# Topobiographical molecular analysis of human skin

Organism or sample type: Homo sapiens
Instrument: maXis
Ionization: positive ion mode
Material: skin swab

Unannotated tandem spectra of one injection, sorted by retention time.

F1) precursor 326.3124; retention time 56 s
strong (>30%): 285.2775
medium (5-30%): 95.0867 243.2290 267.2650 286.2826 303.2860 304.2908
weak (<5%): 97.1004 109.0993 123.1146 129.0874 137.1326 149.1304 177.1667 201.1848 215.1965 249.2612 287.2859

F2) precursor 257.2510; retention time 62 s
strong (>30%): 97.1005 103.0737 111.0788 111.1168 117.0903 123.1137 125.0966 131.1052 135.1157 139.1122 149.1328 153.1260 159.1344 167.1429 173.1559 187.1679 215.1999 219.2117

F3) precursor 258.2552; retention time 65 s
strong (>30%): 97.1017 103.0734 107.0837 111.1202 117.0873 121.1000 135.1151 145.1225 153.1239 155.1752 172.1443 181.1532 187.1692 201.1848 202.1892 237.2230 244.1186 256.2644

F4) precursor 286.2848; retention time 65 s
strong (>30%): 159.1372 215.2011 286.2805
medium (5-30%): 99.1169 101.0961 103.0752 145.1232 167.1402 173.1517 177.1573 183.1183 192.0050 195.1723 201.1841 205.1757 205.1982 229.2130 244.2334

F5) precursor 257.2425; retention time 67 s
strong (>30%): 97.1014 103.0748 109.0993 111.0788 117.0872 121.1000 125.1003 131.1053 145.1235 149.1349 153.0527 159.1344 163.1458 173.1537 187.1686 188.1704 201.1862 219.2114

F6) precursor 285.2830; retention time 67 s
strong (>30%): 103.0741 109.0994 123.1158 125.0891 129.1214 134.0933 135.1140 136.1316 139.1070 153.1265 159.1383 173.1593 187.1669 191.1758 200.0100 201.1813 209.1887 225.1634

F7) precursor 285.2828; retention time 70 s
strong (>30%): 95.0858 101.0582 103.0733 111.1168 115.0727 117.0887 121.0996 123.1157 125.0960 135.1149 145.1207 153.1247 163.1483 167.1404 173.1555 187.1689 201.1835 215.1988

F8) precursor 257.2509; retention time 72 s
strong (>30%): 103.0745 111.0825 117.0916 125.0965 135.1142 139.1102 143.1033 145.1193 149.1328 163.1442 173.1490 195.0974 201.1822 215.2010 219.2126 223.1124
medium (5-30%): 97.1043 109.1023

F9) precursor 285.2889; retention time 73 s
strong (>30%): 97.0671 97.1018 103.0742 109.1029 121.0990 132.1138 143.1048 145.1184 149.1298 153.1247 163.1459 167.1425 174.1546 177.1644 181.1596 187.1670 188.1676 201.1821

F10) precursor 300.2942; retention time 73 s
strong (>30%): 257.2469
medium (5-30%): 107.0866 139.1465 142.0801 143.1033 146.1205 149.1279 157.0033 165.1631 179.1156 187.1653 237.2270 247.2409 258.2493 259.2529 263.1625 275.2569 285.2742

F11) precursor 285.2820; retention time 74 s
strong (>30%): 101.0601 103.0744 111.1142 125.0964 129.0880 131.1061 139.1106 149.1296 153.1238 159.1352 187.1678 195.1735 201.1847 229.2148 233.2123 247.2393 265.2520
medium (5-30%): 164.1478

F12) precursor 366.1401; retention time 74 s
strong (>30%): 130.0651 159.0879 184.1044 193.0782 205.0945 249.1409 283.1239 293.2250 322.2770 341.2323 363.1613 366.1378
medium (5-30%): 118.0659 243.0936
